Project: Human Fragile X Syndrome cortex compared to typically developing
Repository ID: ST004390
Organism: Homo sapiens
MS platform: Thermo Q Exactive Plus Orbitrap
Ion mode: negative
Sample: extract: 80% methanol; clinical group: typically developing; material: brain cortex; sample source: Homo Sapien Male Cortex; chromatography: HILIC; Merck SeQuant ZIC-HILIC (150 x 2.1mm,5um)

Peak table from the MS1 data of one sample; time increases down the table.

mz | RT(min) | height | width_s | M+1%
892.618 | 1.47 | 2.1e5 | 13 | 58
902.642 | 1.47 | 1.5e5 | 13 | 69
131.035 | 1.47 | 1.4e5 | 13 | -
157.051 | 1.47 | 1.3e5 | 13 | -
704.921 | 1.47 | 1.2e5 | 10 | 79
313.079 | 1.47 | 8.4e4 | 17 | 27
876.626 | 1.47 | 7.3e4 | 10 | 54
392.761 | 1.47 | 6.8e4 | 10 | -
932.652 | 1.47 | 6.4e4 | 12 | -
87.328 | 1.47 | 6.0e4 | 6 | -
149.009 | 1.47 | 5.4e4 | 15 | -
87.384 | 1.47 | 4.8e4 | 6 | -
812.545 | 1.47 | 4.2e4 | 7 | 46
225.089 | 1.47 | 3.9e4 | 4 | -
822.543 | 1.47 | 3.8e4 | 12 | -
833.521 | 1.47 | 3.1e4 | 7 | -
228.089 | 1.47 | 3.1e4 | 4 | -
589.366 | 1.47 | 3.1e4 | 12 | 80
864.570 | 1.47 | 3.0e4 | 6 | -
861.550 | 1.47 | 2.8e4 | 7 | -
223.028 | 1.48 | 1.6e5 | 26 | 3
370.279 | 1.48 | 4.3e4 | 16 | 28
920.651 | 1.50 | 8.0e4 | 13 | 58
147.067 | 1.50 | 7.7e4 | 12 | -
358.242 | 1.50 | 7.4e4 | 19 | 22
785.442 | 1.50 | 6.4e4 | 10 | -
918.632 | 1.50 | 6.3e4 | 13 | -
733.906 | 1.50 | 6.2e4 | 10 | -
189.077 | 1.50 | 5.2e4 | 13 | -
166.040 | 1.50 | 2.8e4 | 9 | -
109.039 | 1.52 | 3.0e5 | 9 | -
770.925 | 1.52 | 1.8e5 | 10 | 92
134.035 | 1.52 | 1.4e5 | 13 | -
85.772 | 1.52 | 1.2e5 | 10 | -
802.440 | 1.52 | 1.1e5 | 10 | 83
87.329 | 1.52 | 1.0e5 | 6 | -
85.827 | 1.52 | 1.0e5 | 9 | -
757.916 | 1.52 | 9.7e4 | 9 | 75
87.385 | 1.52 | 8.5e4 | 9 | -
122.035 | 1.52 | 7.7e4 | 10 | -
110.035 | 1.52 | 7.6e4 | 7 | -
799.964 | 1.52 | 7.4e4 | 13 | -
162.066 | 1.52 | 7.0e4 | 12 | -
720.898 | 1.52 | 6.5e4 | 7 | 68
778.940 | 1.52 | 5.8e4 | 9 | -
81.658 | 1.52 | 5.5e4 | 7 | -
138.066 | 1.52 | 5.4e4 | 7 | -
762.945 | 1.52 | 5.3e4 | 9 | -
177.077 | 1.52 | 5.2e4 | 9 | -
187.062 | 1.52 | 4.4e4 | 7 | -
933.656 | 1.52 | 4.2e4 | 10 | -
87.441 | 1.52 | 3.8e4 | 10 | -
240.059 | 1.52 | 3.0e4 | 12 | -
311.296 | 1.52 | 4.8e4 | 19 | -
561.380 | 1.52 | 3.8e4 | 16 | -
816.456 | 1.54 | 7.9e4 | 10 | 111
784.940 | 1.54 | 6.9e4 | 9 | -
791.593 | 1.54 | 4.4e4 | 15 | -
297.047 | 1.54 | 3.6e4 | 22 | -
321.211 | 1.54 | 3.2e4 | 23 | -
146.035 | 1.54 | 3.2e4 | 12 | -
845.460 | 1.54 | 3.1e4 | 6 | -
800.466 | 1.57 | 9.2e4 | 10 | -
353.199 | 1.57 | 6.1e4 | 28 | -
775.953 | 1.57 | 5.4e4 | 9 | -
865.486 | 1.57 | 3.7e4 | 6 | -
94.554 | 1.57 | 3.6e4 | 6 | -
94.498 | 1.57 | 3.2e4 | 6 | -
255.246 | 1.57 | 3.6e4 | 17 | -
279.164 | 1.57 | 3.2e4 | 15 | -
103.555 | 1.59 | 2.0e5 | 6 | -
309.174 | 1.59 | 1.2e5 | 15 | -
101.998 | 1.59 | 1.2e5 | 6 | -
307.159 | 1.59 | 8.1e4 | 13 | -
511.306 | 1.60 | 6.0e4 | 22 | -
464.315 | 1.60 | 5.7e4 | 29 | -
600.642 | 1.60 | 3.1e4 | 9 | 70
257.240 | 1.62 | 1.1e5 | 23 | -
960.028 | 1.62 | 8.2e4 | 13 | 70
337.133 | 1.62 | 6.2e4 | 17 | -
279.127 | 1.62 | 3.9e4 | 10 | -
453.216 | 1.62 | 2.8e4 | 12 | -
483.273 | 1.62 | 3.2e5 | 19 | 24
531.274 | 1.62 | 1.3e5 | 19 | 27
481.258 | 1.62 | 1.3e5 | 16 | 25
555.273 | 1.62 | 8.1e4 | 19 | 33
533.289 | 1.62 | 6.9e4 | 22 | 27
644.293 | 1.62 | 3.6e4 | 19 | -
437.268 | 1.62 | 3.2e4 | 32 | 25
397.226 | 1.62 | 3.1e4 | 26 | -
313.148 | 1.62 | 2.9e4 | 13 | -
101.942 | 1.64 | 1.9e5 | 7 | -
903.465 | 1.64 | 1.3e5 | 13 | 81
102.112 | 1.64 | 1.1e5 | 12 | -
932.095 | 1.64 | 1.0e5 | 13 | 66
507.273 | 1.64 | 1.0e5 | 14 | 24
940.500 | 1.64 | 9.5e4 | 17 | -
342.265 | 1.64 | 9.5e4 | 20 | -
958.518 | 1.64 | 8.6e4 | 10 | 89
269.131 | 1.64 | 6.3e4 | 13 | -
